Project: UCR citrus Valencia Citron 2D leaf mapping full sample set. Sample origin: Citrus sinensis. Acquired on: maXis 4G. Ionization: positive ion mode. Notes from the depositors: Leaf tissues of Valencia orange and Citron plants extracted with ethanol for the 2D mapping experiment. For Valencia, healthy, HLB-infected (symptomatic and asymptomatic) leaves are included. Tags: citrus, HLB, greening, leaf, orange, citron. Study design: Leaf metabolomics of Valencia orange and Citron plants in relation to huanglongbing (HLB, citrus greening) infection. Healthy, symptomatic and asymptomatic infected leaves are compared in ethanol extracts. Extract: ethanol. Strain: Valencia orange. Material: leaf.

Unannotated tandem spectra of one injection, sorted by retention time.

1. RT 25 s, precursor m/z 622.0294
Ion m/z	Abund
622.027	100
540.006	11
329.962	5
558.012	4
393.971	4
309.955	4
285.950	4
269.945	4
331.952	4
351.966	3

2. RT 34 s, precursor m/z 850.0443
Ion m/z	Abund
808.005	100
808.995	25
315.960	19
850.038	19
246.928	16
248.917	16
807.933	14
675.959	14
608.046	12
175.985	12

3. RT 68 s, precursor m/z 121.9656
Ion m/z	Abund
121.966	100
79.953	15
97.968	12
80.943	9
103.956	9

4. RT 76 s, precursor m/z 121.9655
Ion m/z	Abund
121.965	100
103.950	17
98.951	6
75.040	4

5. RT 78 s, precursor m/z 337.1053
Ion m/z	Abund
337.103	100
265.996	11
313.203	10
291.908	9
219.961	8
297.984	8
235.063	8
296.982	7
335.171	7
226.036	7

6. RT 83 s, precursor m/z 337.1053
Ion m/z	Abund
337.102	100
267.103	14
237.884	10
120.959	10
244.063	10
290.871	10
289.914	9
263.016	8
193.996	7
219.867	6

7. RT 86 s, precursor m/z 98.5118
Ion m/z	Abund
87.004	100
98.511	63
96.012	21
96.508	7

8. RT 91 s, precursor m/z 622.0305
Ion m/z	Abund
622.027	100
245.934	13
351.964	12
540.026	11
477.981	10
393.966	9
266.011	6
283.062	5
417.002	5
455.984	5

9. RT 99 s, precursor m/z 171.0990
Ion m/z	Abund
171.101	100
151.951	12
148.018	11
102.968	10
131.973	8
151.024	8
147.020	7
130.009	7
143.995	7
107.960	7

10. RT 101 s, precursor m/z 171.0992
Ion m/z	Abund
171.100	100
89.939	16
83.083	13
151.944	11
167.009	11
128.989	10
143.997	10
108.960	8
149.940	8
139.016	7

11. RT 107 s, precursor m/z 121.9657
Ion m/z	Abund
121.966	100
107.942	7
109.943	5

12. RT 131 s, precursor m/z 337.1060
Ion m/z	Abund
337.106	100
196.068	11
127.067	10
186.071	7
202.026	7
223.030	6
231.050	6
293.884	6
274.862	6
218.988	6

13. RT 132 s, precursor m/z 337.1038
Ion m/z	Abund
337.108	100
91.053	29
231.048	16
145.053	12
312.910	8
177.052	8
230.991	7
300.007	7
85.028	7
268.017	7

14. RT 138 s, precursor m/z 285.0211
Ion m/z	Abund
285.023	100
156.013	69
245.045	14
130.014	9
157.013	8
108.045	6
177.058	5
94.072	5
244.045	5
237.045	4

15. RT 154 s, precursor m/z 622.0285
Ion m/z	Abund
622.032	100
393.968	13
540.008	8
245.930	6
267.937	5
289.953	5
476.987	5
558.022	5
229.944	5
546.593	5

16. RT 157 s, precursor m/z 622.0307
Ion m/z	Abund
622.028	100
539.997	13
212.914	8
548.691	6
355.035	6
475.994	6
389.972	5
474.827	5
461.028	5
289.009	5

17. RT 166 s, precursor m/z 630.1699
Ion m/z	Abund
303.087	100
476.115	39
630.169	35
465.142	27
449.149	26
129.053	16
177.056	11
332.654	11
218.000	10
201.004	9

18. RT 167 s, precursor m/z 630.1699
Ion m/z	Abund
303.090	100
476.116	73
630.161	56
331.097	50
395.062	44
449.159	36
304.089	32
85.026	32
174.007	26
449.128	26

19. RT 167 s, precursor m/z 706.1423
Ion m/z	Abund
683.124	100
519.055	49
684.137	34
429.028	30
373.000	29
681.148	28
685.132	28
503.063	25
391.033	21
401.068	20

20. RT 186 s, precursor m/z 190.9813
Ion m/z	Abund
167.966	100
149.952	70
105.961	50
169.963	28
151.947	26
107.960	18
179.957	17
169.941	12
168.963	12
166.039	11

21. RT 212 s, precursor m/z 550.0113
Ion m/z	Abund
526.997	100
133.968	26
515.484	23
527.492	21
149.987	16
175.989	15
435.929	13
532.019	13
389.061	13
540.493	13

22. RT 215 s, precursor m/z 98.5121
Ion m/z	Abund
96.011	100
87.004	91
86.015	37
95.030	26
88.004	25
78.000	24

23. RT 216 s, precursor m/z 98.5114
Ion m/z	Abund
87.003	100
96.005	17

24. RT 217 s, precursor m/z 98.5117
Ion m/z	Abund
87.004	100
87.031	34
96.008	30
95.031	29
95.010	26
80.939	12

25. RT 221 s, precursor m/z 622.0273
Ion m/z	Abund
622.028	100
245.937	11
267.940	11
393.972	9
540.008	9
232.920	7
477.997	7
163.980	5
374.947	5
247.932	5

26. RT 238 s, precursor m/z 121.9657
Ion m/z	Abund
121.966	100
111.021	5
86.001	5
111.966	3

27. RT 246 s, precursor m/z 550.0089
Ion m/z	Abund
526.992	100
115.959	34
515.510	18
175.990	13
338.107	12
299.936	11
454.908	11
147.038	10
436.990	9
449.200	9

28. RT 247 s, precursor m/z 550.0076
Ion m/z	Abund
526.992	100
97.032	16
527.998	15
529.015	14
531.022	13
441.182	12
195.143	11
486.792	11
350.987	10
544.913	10

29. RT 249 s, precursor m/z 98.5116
Ion m/z	Abund
96.007	100
87.002	84
86.001	30

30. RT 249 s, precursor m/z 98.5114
Ion m/z	Abund
96.007	100
87.003	92
86.007	74
95.010	39
77.998	33
90.000	32
79.017	29
80.943	24

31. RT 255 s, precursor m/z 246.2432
Ion m/z	Abund
246.244	100
179.976	10
106.086	10
194.986	9
146.983	8
161.930	8
204.948	8
119.086	8
218.989	8
234.942	8

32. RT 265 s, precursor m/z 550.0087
Ion m/z	Abund
526.991	100
527.511	18
429.928	15
133.965	14
164.948	14
530.984	14
245.938	13
523.085	13
518.138	13
531.502	13

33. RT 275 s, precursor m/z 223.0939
Ion m/z	Abund
223.096	100
141.919	15
182.970	14
139.922	12
113.985	9
199.985	9
165.961	8
159.970	8
198.947	7
181.977	6

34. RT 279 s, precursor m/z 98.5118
Ion m/z	Abund
87.004	100
96.013	26
86.003	14
77.997	12
90.946	10

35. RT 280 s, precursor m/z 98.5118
Ion m/z	Abund
87.002	100
96.008	52
86.005	23
88.010	11
90.015	9

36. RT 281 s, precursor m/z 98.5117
Ion m/z	Abund
87.004	100
96.008	37
77.999	16
90.953	11
94.994	11
89.917	11

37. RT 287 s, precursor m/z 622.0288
Ion m/z	Abund
622.030	100
540.005	11
475.990	7
227.926	7
558.017	7
477.975	7
329.962	6
393.978	6
209.943	6
584.581	5

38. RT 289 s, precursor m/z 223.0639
Ion m/z	Abund
223.065	100
207.033	35
199.026	12
200.970	12
141.962	11
210.987	11
201.981	11
129.942	10
186.970	10
141.918	9

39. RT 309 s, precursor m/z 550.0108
Ion m/z	Abund
526.996	100
115.964	40
527.501	37
151.981	27
538.500	18
509.501	17
530.003	16
527.081	15
325.866	14
519.503	14

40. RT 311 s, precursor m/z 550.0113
Ion m/z	Abund
526.989	100
525.998	20
527.502	19
133.972	19
321.927	14
537.947	14
340.227	12
171.966	12
539.377	12
372.786	11

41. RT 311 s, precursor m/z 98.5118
Ion m/z	Abund
96.009	100
87.002	75
87.106	18
97.010	17
89.962	15

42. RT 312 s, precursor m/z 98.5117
Ion m/z	Abund
87.003	100
77.998	21
86.006	19
96.010	18
90.948	17
95.012	14
79.015	12

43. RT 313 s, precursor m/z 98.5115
Ion m/z	Abund
87.004	100
96.009	78
86.007	22
77.998	15

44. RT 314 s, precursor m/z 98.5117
Ion m/z	Abund
87.004	100
96.007	21
77.997	11
88.026	10
88.955	9

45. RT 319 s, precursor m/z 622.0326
Ion m/z	Abund
622.029	100
245.936	17
539.989	13
475.988	11
455.985	10
246.918	9
477.989	8
294.900	7
220.963	6
413.968	6

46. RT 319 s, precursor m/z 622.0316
Ion m/z	Abund
622.028	100
558.007	13
452.828	9
329.960	9
269.935	8
247.933	7
343.707	7
539.999	7
142.018	7
175.090	6

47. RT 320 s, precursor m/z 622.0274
Ion m/z	Abund
622.030	100
243.946	10
247.937	9
271.933	8
541.014	8
373.970	8
575.322	8
267.933	7
268.987	7
336.945	7

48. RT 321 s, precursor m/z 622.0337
Ion m/z	Abund
622.033	100
331.955	20
540.011	14
245.939	10
246.924	10
152.118	9
344.942	9
476.000	8
426.974	8
159.996	7

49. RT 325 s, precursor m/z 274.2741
Ion m/z	Abund
274.277	100
256.261	15
248.913	10
231.963	9
231.991	8
205.032	6
266.015	6
232.975	5

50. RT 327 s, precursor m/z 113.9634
Ion m/z	Abund
113.964	100
90.948	63
91.000	49
108.959	27
92.000	18
100.942	13
103.009	12
101.004	10
100.006	9
93.002	7

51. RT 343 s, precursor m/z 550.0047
Ion m/z	Abund
526.996	100
525.999	27
520.907	21
115.961	19
260.884	18
367.371	17
133.970	16
282.931	16
431.946	16
166.942	14

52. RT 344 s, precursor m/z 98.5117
Ion m/z	Abund
87.003	100
96.017	25
82.995	23
77.995	12

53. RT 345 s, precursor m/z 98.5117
Ion m/z	Abund
87.004	100
96.010	70
77.999	37
86.004	26
81.073	18
83.086	12

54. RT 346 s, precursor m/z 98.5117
Ion m/z	Abund
87.003	100
96.010	90
94.029	19
95.011	14
77.996	13

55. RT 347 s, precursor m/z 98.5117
Ion m/z	Abund
87.004	100
96.011	59
95.011	23
77.999	17
92.869	14

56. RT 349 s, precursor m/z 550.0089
Ion m/z	Abund
526.989	100
133.968	25
527.982	20
115.958	19
527.545	18
434.401	15
496.429	14
537.033	14
464.796	14
497.972	13

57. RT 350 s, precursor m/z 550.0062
Ion m/z	Abund
526.995	100
530.982	24
133.970	24
115.955	22
464.835	18
496.966	17
116.983	17
525.993	16
149.945	15
347.200	15

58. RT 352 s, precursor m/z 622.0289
Ion m/z	Abund
622.029	100
323.140	29
476.001	20
290.933	17
620.165	16
436.893	15
487.902	15
479.485	14
287.943	14
457.995	13

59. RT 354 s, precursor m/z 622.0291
Ion m/z	Abund
622.033	100
558.003	13
540.003	12
245.936	10
379.877	9
274.940	7
415.985	7
558.056	7
248.931	6
185.956	6

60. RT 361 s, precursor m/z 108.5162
Ion m/z	Abund
87.004	100
96.008	96
99.947	25
99.016	19
98.952	17
77.994	11

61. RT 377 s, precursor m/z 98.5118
Ion m/z	Abund
87.004	100
96.009	61
82.998	6
77.999	6
80.933	5
95.012	5
80.949	4

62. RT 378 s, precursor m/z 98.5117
Ion m/z	Abund
87.004	100
96.009	86
87.123	14
95.011	10

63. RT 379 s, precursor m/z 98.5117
Ion m/z	Abund
87.004	100
78.001	35
96.006	35
86.004	33

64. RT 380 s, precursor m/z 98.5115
Ion m/z	Abund
87.004	100
96.008	56

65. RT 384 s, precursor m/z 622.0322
Ion m/z	Abund
622.026	100
393.978	13
229.921	11
269.941	10
540.009	10
281.859	10
287.952	9
403.885	9
329.968	7
245.940	7

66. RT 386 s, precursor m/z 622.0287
Ion m/z	Abund
622.030	100
540.001	9
268.924	9
351.972	8
476.004	8
222.115	7
481.431	7
541.448	7
291.174	7
413.972	7

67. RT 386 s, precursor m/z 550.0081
Ion m/z	Abund
526.999	100
526.496	22
526.954	21
233.168	17
270.807	14
297.064	14
500.816	14
526.562	14
437.846	13
365.994	12

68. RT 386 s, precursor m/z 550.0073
Ion m/z	Abund
526.989	100
527.507	34
133.967	13
458.847	13
506.140	10
543.454	10
247.935	9
347.149	9
458.016	9
443.498	8

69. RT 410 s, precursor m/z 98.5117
Ion m/z	Abund
96.010	100
87.004	91
95.010	41
77.997	19
97.011	17
82.995	11

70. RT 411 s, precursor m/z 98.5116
Ion m/z	Abund
87.003	100
96.009	44
77.999	30
97.011	9
88.001	7
95.012	7

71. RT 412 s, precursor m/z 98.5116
Ion m/z	Abund
87.004	100
96.011	75
97.011	37
95.011	32
87.039	20
86.005	19
96.045	8

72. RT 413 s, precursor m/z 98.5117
Ion m/z	Abund
96.010	100
87.005	94
77.997	36
96.059	22
90.007	19
90.948	16
97.011	14

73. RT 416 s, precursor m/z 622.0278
Ion m/z	Abund
622.029	100
365.809	12
540.765	11
558.024	11
540.011	10
242.969	10
472.235	10
475.891	9
121.104	9
251.073	8

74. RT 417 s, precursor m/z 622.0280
Ion m/z	Abund
622.027	100
540.003	23
541.018	12
317.076	11
480.882	11
517.895	10
546.282	10
477.989	9
317.280	9
125.994	8

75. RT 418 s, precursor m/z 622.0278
Ion m/z	Abund
622.028	100
269.934	13
157.970	12
210.919	10
589.008	10
198.981	9
540.002	9
128.011	8
291.934	8
321.087	8

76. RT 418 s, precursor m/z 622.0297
Ion m/z	Abund
622.026	100
373.969	14
374.369	13
289.944	12
558.011	10
187.965	9
572.215	9
183.950	8
307.142	8
415.974	8

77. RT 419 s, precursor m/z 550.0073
Ion m/z	Abund
526.993	100
115.958	25
418.312	19
538.518	19
500.268	18
446.917	18
421.873	17
416.026	17
284.086	16
527.495	16

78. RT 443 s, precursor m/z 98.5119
Ion m/z	Abund
87.005	100
96.009	89
77.999	16
86.005	13
89.969	9
97.008	6

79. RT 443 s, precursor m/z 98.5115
Ion m/z	Abund
87.003	100
96.010	49
86.006	11
97.008	8
90.948	5
95.013	3

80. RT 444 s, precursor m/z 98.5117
Ion m/z	Abund
87.003	100
96.009	82
95.010	23
77.998	11
90.009	10

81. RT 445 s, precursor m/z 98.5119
Ion m/z	Abund
87.004	100
96.008	65
90.948	22
86.007	9

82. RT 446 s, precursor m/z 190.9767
Ion m/z	Abund
167.963	100
149.952	84
105.963	56
107.959	27
151.951	18
169.949	13
105.038	12
159.968	10
121.968	8
181.983	8

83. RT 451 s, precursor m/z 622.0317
Ion m/z	Abund
622.026	100
492.821	17
393.970	11
475.997	11
455.903	10
602.650	10
329.975	9
557.836	9
369.967	9
413.984	9

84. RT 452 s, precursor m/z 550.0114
Ion m/z	Abund
526.988	100
527.509	42
486.873	16
275.965	16
232.921	14
547.514	14
261.839	12
371.163	12
327.795	12
470.493	12

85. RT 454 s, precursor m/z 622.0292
Ion m/z	Abund
622.031	100
124.119	16
388.878	16
421.788	16
450.282	16
500.858	15
254.923	14
228.898	13
426.781	13
577.868	13

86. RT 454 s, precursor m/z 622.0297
Ion m/z	Abund
622.028	100
146.090	13
168.104	13
245.941	13
540.009	12
570.052	11
602.855	11
332.939	10
371.967	10
363.969	10

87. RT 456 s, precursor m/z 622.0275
Ion m/z	Abund
622.032	100
537.452	19
309.745	18
589.034	17
287.939	16
425.149	15
425.305	14
578.434	13
418.810	13
423.410	12

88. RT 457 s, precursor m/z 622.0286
Ion m/z	Abund
622.028	100
543.928	21
245.943	18
211.935	16
331.957	15
391.992	15
412.852	14
487.524	13
303.222	12
411.985	12

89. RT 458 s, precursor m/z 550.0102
Ion m/z	Abund
526.993	100
530.990	24
536.995	16
454.944	14
369.922	12
446.332	12
95.009	10
460.117	10
115.961	9
228.900	9

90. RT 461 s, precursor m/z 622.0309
Ion m/z	Abund
622.029	100
309.947	19
371.963	13
540.006	12
278.981	9
336.951	9
415.974	8
524.683	8
227.993	7
267.944	7

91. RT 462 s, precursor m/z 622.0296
Ion m/z	Abund
622.032	100
215.041	11
393.975	10
245.936	10
530.944	10
445.325	9
478.015	9
212.914	8
438.969	8
527.856	8

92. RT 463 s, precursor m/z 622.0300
Ion m/z	Abund
622.028	100
475.988	15
540.001	14
291.948	11
542.336	11
465.739	10
575.128	10
582.685	10
312.011	9
494.801	9

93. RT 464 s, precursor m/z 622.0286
Ion m/z	Abund
622.031	100
393.967	17
229.927	16
380.873	15
540.557	15
279.917	13
305.105	13
527.742	12
558.019	12
419.304	12

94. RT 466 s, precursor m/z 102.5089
Ion m/z	Abund
91.000	100
79.018	31
97.027	14
88.017	11
89.999	10
91.999	9

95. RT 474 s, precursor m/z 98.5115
Ion m/z	Abund
87.003	100
96.008	59
88.006	14
97.010	13
77.002	12
77.999	11

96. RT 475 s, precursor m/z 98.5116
Ion m/z	Abund
96.009	100
87.004	96
97.011	14
77.997	9
90.946	8
83.980	6

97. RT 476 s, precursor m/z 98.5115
Ion m/z	Abund
87.004	100
96.008	67
89.963	13

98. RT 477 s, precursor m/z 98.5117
Ion m/z	Abund
96.009	100
87.003	83
86.008	15
95.011	13
88.021	10
88.926	7
77.993	5
78.999	4

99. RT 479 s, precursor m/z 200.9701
Ion m/z	Abund
159.970	100
177.975	65
195.964	26
158.963	24
115.977	22
89.964	19
176.959	18
178.046	16
178.979	14
160.928	14

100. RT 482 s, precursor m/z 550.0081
Ion m/z	Abund
526.991	100
133.971	36
177.983	28
527.493	23
377.776	16
454.037	16
528.490	16
183.061	16
331.329	14
382.316	14

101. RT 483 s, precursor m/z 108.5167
Ion m/z	Abund
87.005	100
96.008	53
77.999	41
95.011	16
86.006	15
89.114	11
80.935	9
106.035	8
90.947	8

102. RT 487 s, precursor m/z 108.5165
Ion m/z	Abund
87.004	100
96.010	78
77.999	42
95.009	31
98.947	22
86.009	17
98.014	17
77.000	15
99.948	9

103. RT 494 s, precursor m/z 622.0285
Ion m/z	Abund
622.022	100
384.821	15
309.962	13
208.966	12
539.993	12
558.960	11
246.926	11
455.991	11
415.987	10
341.804	9

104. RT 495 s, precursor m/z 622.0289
Ion m/z	Abund
622.031	100
264.875	19
246.923	18
287.943	17
378.333	17
457.985	16
379.835	14
481.715	13
478.001	12
482.376	12

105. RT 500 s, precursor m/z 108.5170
Ion m/z	Abund
87.004	100
96.009	60
82.997	22
98.951	21
89.937	18
90.943	13
98.012	7

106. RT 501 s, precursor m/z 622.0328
Ion m/z	Abund
622.027	100
315.824	15
618.846	14
572.782	14
264.908	13
215.025	13
274.933	13
505.715	13
356.223	12
182.971	11

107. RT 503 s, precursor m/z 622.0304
Ion m/z	Abund
622.024	100
287.951	11
188.102	11
340.844	11
400.470	10
391.978	10
609.745	10
500.221	9
515.420	9
167.941	9

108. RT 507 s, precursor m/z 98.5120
Ion m/z	Abund
96.009	100
87.005	99
78.004	25
88.022	20

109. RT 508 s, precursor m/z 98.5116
Ion m/z	Abund
96.009	100
87.004	71
78.001	10
90.947	8

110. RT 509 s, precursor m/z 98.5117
Ion m/z	Abund
96.008	100
87.004	84
78.000	39
86.005	15
97.010	10
90.946	5

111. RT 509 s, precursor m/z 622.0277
Ion m/z	Abund
622.030	100
619.400	12
245.931	11
301.083	10
610.724	9
475.783	9
314.801	8
351.949	8
476.006	8
319.169	8

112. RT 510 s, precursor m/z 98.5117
Ion m/z	Abund
87.004	100
96.008	71
86.004	6
95.010	6
80.943	6
90.931	4
74.938	4

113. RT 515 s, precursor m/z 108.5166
Ion m/z	Abund
87.003	100
96.007	49
86.007	33
98.013	20
80.940	20
96.023	17
97.985	17
96.050	15
98.943	7
99.082	7

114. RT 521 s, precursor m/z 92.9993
Ion m/z	Abund
91.001	100
81.994	24

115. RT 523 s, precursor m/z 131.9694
Ion m/z	Abund
121.965	100
123.963	6
107.941	5
108.942	4
123.984	3
113.958	2
90.900	2

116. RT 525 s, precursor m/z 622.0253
Ion m/z	Abund
622.028	100
232.924	14
540.012	13
526.866	12
270.984	11
598.427	11
496.858	10
522.698	10
214.955	10
187.027	10

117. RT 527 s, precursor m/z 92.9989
Ion m/z	Abund
91.001	100
81.999	8
90.500	7

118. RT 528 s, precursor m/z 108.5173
Ion m/z	Abund
87.004	100
86.006	59
96.007	34
98.957	24
99.949	17
